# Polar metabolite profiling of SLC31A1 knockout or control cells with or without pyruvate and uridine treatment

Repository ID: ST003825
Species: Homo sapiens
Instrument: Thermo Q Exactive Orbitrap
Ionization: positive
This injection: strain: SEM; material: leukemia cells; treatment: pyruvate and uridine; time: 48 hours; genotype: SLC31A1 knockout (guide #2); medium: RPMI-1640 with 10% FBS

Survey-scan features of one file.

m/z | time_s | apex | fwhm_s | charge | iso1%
581.835 | 1072 | 4.3e5 | 19 | - | -
910.715 | 1072 | 4.1e5 | 22 | - | -
541.819 | 1072 | 4.1e5 | 18 | - | -
634.815 | 1072 | 4.1e5 | 23 | - | -
422.884 | 1072 | 4.0e5 | 23 | - | -
717.827 | 1072 | 3.6e5 | 26 | 1 | 70
770.305 | 1072 | 3.0e5 | 19 | - | -
970.740 | 1072 | 2.9e5 | 18 | - | -
835.753 | 1072 | 2.7e5 | 20 | - | -
823.289 | 1072 | 2.5e5 | 22 | 2 | 149
550.838 | 1072 | 2.5e5 | 26 | - | -
381.902 | 1072 | 2.4e5 | 25 | - | -
413.264 | 1072 | 2.4e5 | 31 | - | -
700.791 | 1072 | 1.8e5 | 18 | - | -
100.752 | 1072 | 1.2e5 | 12 | - | -
466.840 | 1074 | 4.3e5 | 12 | - | -
250.949 | 1074 | 4.1e5 | 22 | - | -
959.749 | 1074 | 3.8e5 | 23 | - | -
499.827 | 1074 | 3.7e5 | 12 | - | -
740.780 | 1074 | 3.4e5 | 16 | - | -
111.055 | 1074 | 3.3e5 | 140 | - | -
594.803 | 1074 | 3.1e5 | 20 | - | -
132.065 | 1074 | 2.9e5 | 193 | - | -
709.777 | 1074 | 2.8e5 | 22 | - | -
678.763 | 1074 | 2.1e5 | 19 | - | -
70.754 | 1074 | 2.1e5 | 18 | - | -
666.318 | 1074 | 2.0e5 | 18 | - | -
317.915 | 1074 | 1.8e5 | 28 | - | -
249.965 | 1074 | 1.8e5 | 23 | - | -
342.895 | 1074 | 1.6e5 | 22 | - | -
677.305 | 1074 | 1.5e5 | 13 | - | -
700.761 | 1074 | 1.4e5 | 7 | - | -
80.085 | 1074 | 1.2e5 | 18 | - | -
708.306 | 1074 | 1.1e5 | 9 | - | -
870.694 | 1075 | 3.2e5 | 19 | - | -
139.123 | 1075 | 3.1e5 | 31 | - | -
889.739 | 1075 | 2.7e5 | 20 | - | -
572.803 | 1075 | 2.5e5 | 22 | - | -
980.262 | 1075 | 2.4e5 | 16 | - | -
888.734 | 1075 | 2.3e5 | 18 | - | -
728.317 | 1075 | 2.0e5 | 22 | - | -
792.288 | 1075 | 1.9e5 | 10 | - | -
938.274 | 1075 | 1.8e5 | 15 | - | -
79.646 | 1075 | 1.7e5 | 6 | - | -
286.928 | 1075 | 1.7e5 | 40 | - | -
226.905 | 1075 | 1.5e5 | 26 | - | -
88.978 | 1075 | 1.5e5 | 19 | - | -
77.642 | 1075 | 1.4e5 | 16 | - | -
73.196 | 1075 | 1.4e5 | 9 | - | -
408.868 | 1075 | 1.3e5 | 22 | - | -
98.309 | 1075 | 1.1e5 | 22 | - | -
85.219 | 1075 | 9.9e4 | 29 | - | -
70.314 | 1075 | 9.4e4 | 25 | - | -
107.641 | 1075 | 9.2e4 | 18 | - | -
84.963 | 1077 | 4.2e5 | 6 | - | -
824.760 | 1077 | 3.0e5 | 20 | - | -
897.750 | 1077 | 2.8e5 | 20 | - | -
854.286 | 1077 | 2.8e5 | 16 | - | -
689.768 | 1077 | 2.3e5 | 15 | - | -
466.885 | 1077 | 2.2e5 | 31 | - | -
751.765 | 1077 | 2.2e5 | 15 | - | -
72.758 | 1077 | 2.0e5 | 16 | - | -
739.308 | 1077 | 1.9e5 | 19 | - | -
213.110 | 1077 | 1.9e5 | 26 | - | -
539.847 | 1077 | 1.9e5 | 23 | - | -
72.081 | 1077 | 1.8e5 | 209 | - | -
168.888 | 1077 | 1.7e5 | 23 | - | -
75.200 | 1077 | 1.7e5 | 20 | - | -
378.878 | 1077 | 1.6e5 | 22 | - | -
114.091 | 1077 | 1.4e5 | 69 | - | -
848.711 | 1078 | 4.3e5 | 16 | - | -
398.883 | 1078 | 4.0e5 | 23 | - | -
102.055 | 1078 | 3.7e5 | 187 | - | -
128.968 | 1078 | 3.6e5 | 13 | - | -
972.713 | 1078 | 3.4e5 | 20 | - | -
781.296 | 1078 | 3.3e5 | 19 | - | -
813.769 | 1078 | 3.1e5 | 23 | - | -
572.849 | 1078 | 2.8e5 | 16 | - | -
274.790 | 1078 | 2.7e5 | 23 | - | -
593.805 | 1078 | 2.5e5 | 18 | - | -
981.733 | 1078 | 2.3e5 | 18 | - | -
976.659 | 1078 | 2.3e5 | 23 | - | -
532.832 | 1078 | 2.3e5 | 13 | - | -
686.324 | 1078 | 2.1e5 | 23 | - | -
907.273 | 1078 | 2.0e5 | 26 | - | -
876.269 | 1078 | 2.0e5 | 15 | - | -
519.837 | 1078 | 1.9e5 | 22 | - | -
815.743 | 1078 | 1.8e5 | 18 | - | -
170.096 | 1078 | 1.8e5 | 19 | - | -
446.813 | 1078 | 1.8e5 | 9 | - | -
315.905 | 1078 | 1.6e5 | 25 | - | -
645.807 | 1080 | 4.0e5 | 20 | - | -
128.938 | 1080 | 3.6e5 | 16 | - | -
667.789 | 1080 | 3.5e5 | 15 | - | -
625.783 | 1080 | 3.2e5 | 12 | - | -
168.938 | 1080 | 3.0e5 | 25 | - | -
234.823 | 1080 | 2.9e5 | 26 | - | -
793.759 | 1080 | 2.8e5 | 18 | - | -
531.832 | 1080 | 2.8e5 | 25 | - | -
104.992 | 1080 | 2.7e5 | 22 | - | -
929.757 | 1080 | 2.3e5 | 23 | - | -
315.936 | 1080 | 2.2e5 | 23 | - | -
488.868 | 1080 | 1.9e5 | 26 | - | -
528.850 | 1080 | 1.7e5 | 18 | - | -
123.055 | 1080 | 1.6e5 | 9 | - | -
217.104 | 1080 | 1.5e5 | 31 | - | -
358.880 | 1080 | 1.5e5 | 13 | - | -
484.894 | 1080 | 1.5e5 | 21 | - | -
462.876 | 1081 | 3.1e5 | 20 | - | -
583.808 | 1081 | 2.8e5 | 22 | - | -
510.850 | 1081 | 2.1e5 | 22 | - | -
302.904 | 1081 | 1.8e5 | 22 | - | -
750.295 | 1081 | 1.4e5 | 9 | - | -
316.905 | 1081 | 1.1e5 | 13 | - | -
169.005 | 1081 | 9.2e4 | 19 | - | -
603.818 | 1083 | 3.9e5 | 23 | - | -
84.963 | 1083 | 3.6e5 | 12 | - | -
561.826 | 1083 | 3.4e5 | 23 | - | -
526.830 | 1083 | 2.7e5 | 26 | - | -
761.787 | 1083 | 2.4e5 | 22 | - | -
172.152 | 1083 | 1.1e5 | 120 | - | -
81.045 | 1083 | 8.8e4 | 15 | - | -
991.755 | 1084 | 1.9e5 | 23 | - | -
73.196 | 1084 | 1.0e5 | 7 | - | -
100.112 | 1084 | 6.5e4 | 84 | - | -
118.086 | 1086 | 4.2e5 | 78 | - | -
123.055 | 1086 | 2.8e5 | 6 | - | -
111.092 | 1086 | 1.6e5 | 45 | - | -
83.060 | 1087 | 3.8e5 | 253 | - | -
843.295 | 1087 | 1.3e5 | 9 | - | -
189.196 | 1087 | 1.2e5 | 72 | - | -
464.843 | 1087 | 7.9e4 | 10 | - | -
274.926 | 1089 | 3.9e5 | 12 | - | -
180.964 | 1089 | 3.2e5 | 19 | - | -
88.076 | 1089 | 3.0e5 | 70 | - | -
90.091 | 1089 | 9.4e4 | 21 | - | -
226.936 | 1089 | 8.8e4 | 16 | - | -
149.071 | 1089 | 8.3e4 | 9 | - | -
128.971 | 1090 | 9.5e4 | 16 | - | -
788.782 | 1092 | 1.1e5 | 6 | - | -
872.764 | 1092 | 1.1e5 | 12 | - | -
327.007 | 1092 | 7.9e4 | 111 | - | -
140.971 | 1093 | 2.6e5 | 52 | - | -
123.055 | 1093 | 1.9e5 | 7 | - | -
838.756 | 1093 | 1.7e5 | 12 | - | -
186.944 | 1093 | 1.5e5 | 21 | - | -
830.777 | 1093 | 1.4e5 | 7 | - | -
798.742 | 1093 | 1.3e5 | 12 | - | -
234.819 | 1093 | 8.7e4 | 9 | - | -
146.081 | 1093 | 6.1e4 | 7 | - | -
758.721 | 1093 | 5.6e4 | 12 | - | -
670.800 | 1094 | 3.5e5 | 12 | - | -
546.803 | 1094 | 3.1e5 | 12 | - | -
330.875 | 1094 | 2.5e5 | 13 | - | -
736.744 | 1094 | 2.2e5 | 9 | - | -
436.839 | 1094 | 1.7e5 | 12 | - | -
336.871 | 1094 | 9.8e4 | 15 | - | -
984.743 | 1094 | 9.2e4 | 10 | - | -
944.721 | 1094 | 8.0e4 | 6 | - | -
586.819 | 1096 | 3.3e5 | 12 | - | -
564.836 | 1096 | 3.2e5 | 13 | - | -
648.817 | 1096 | 2.8e5 | 13 | - | -
714.762 | 1096 | 2.7e5 | 13 | - | -
608.775 | 1096 | 2.7e5 | 13 | - | -
692.778 | 1096 | 2.6e5 | 10 | - | -
630.780 | 1096 | 2.6e5 | 13 | - | -
652.763 | 1096 | 2.5e5 | 10 | - | -
674.740 | 1096 | 2.2e5 | 12 | - | -
144.920 | 1096 | 2.0e5 | 16 | - | -
922.746 | 1096 | 1.6e5 | 9 | - | -
754.775 | 1096 | 1.5e5 | 10 | - | -
820.726 | 1096 | 1.3e5 | 7 | - | -
199.181 | 1096 | 1.3e5 | 107 | - | -
112.039 | 1096 | 1.2e5 | 19 | - | -
626.834 | 1096 | 1.2e5 | 15 | - | -
776.757 | 1096 | 1.1e5 | 7 | - | -
900.762 | 1096 | 1.1e5 | 10 | - | -
710.815 | 1096 | 1.1e5 | 15 | - | -
938.721 | 1096 | 9.1e4 | 10 | - | -
190.050 | 1096 | 7.0e4 | 111 | - | -
780.705 | 1096 | 6.9e4 | 7 | - | -
162.055 | 1096 | 6.4e4 | 110 | - | -
166.097 | 1096 | 6.1e4 | 75 | - | -
251.185 | 1096 | 6.0e4 | 105 | - | -
144.138 | 1096 | 4.4e4 | 30 | - | -
524.820 | 1097 | 4.0e5 | 12 | - | -
396.872 | 1097 | 3.7e5 | 15 | - | -
608.801 | 1097 | 2.8e5 | 13 | - | -
732.798 | 1097 | 2.0e5 | 13 | - | -
144.932 | 1097 | 1.9e5 | 23 | - | -
816.780 | 1097 | 1.3e5 | 9 | - | -
832.754 | 1097 | 1.1e5 | 12 | - | -
139.050 | 1097 | 6.8e4 | 13 | - | -
420.853 | 1097 | 6.3e4 | 15 | - | -
458.873 | 1097 | 6.2e4 | 12 | - | -
270.900 | 1097 | 6.2e4 | 13 | - | -
296.130 | 1097 | 5.1e4 | 27 | - | -
150.055 | 1097 | 4.3e4 | 27 | - | -
141.139 | 1097 | 4.2e4 | 104 | - | -
266.923 | 1097 | 3.8e4 | 9 | - | -
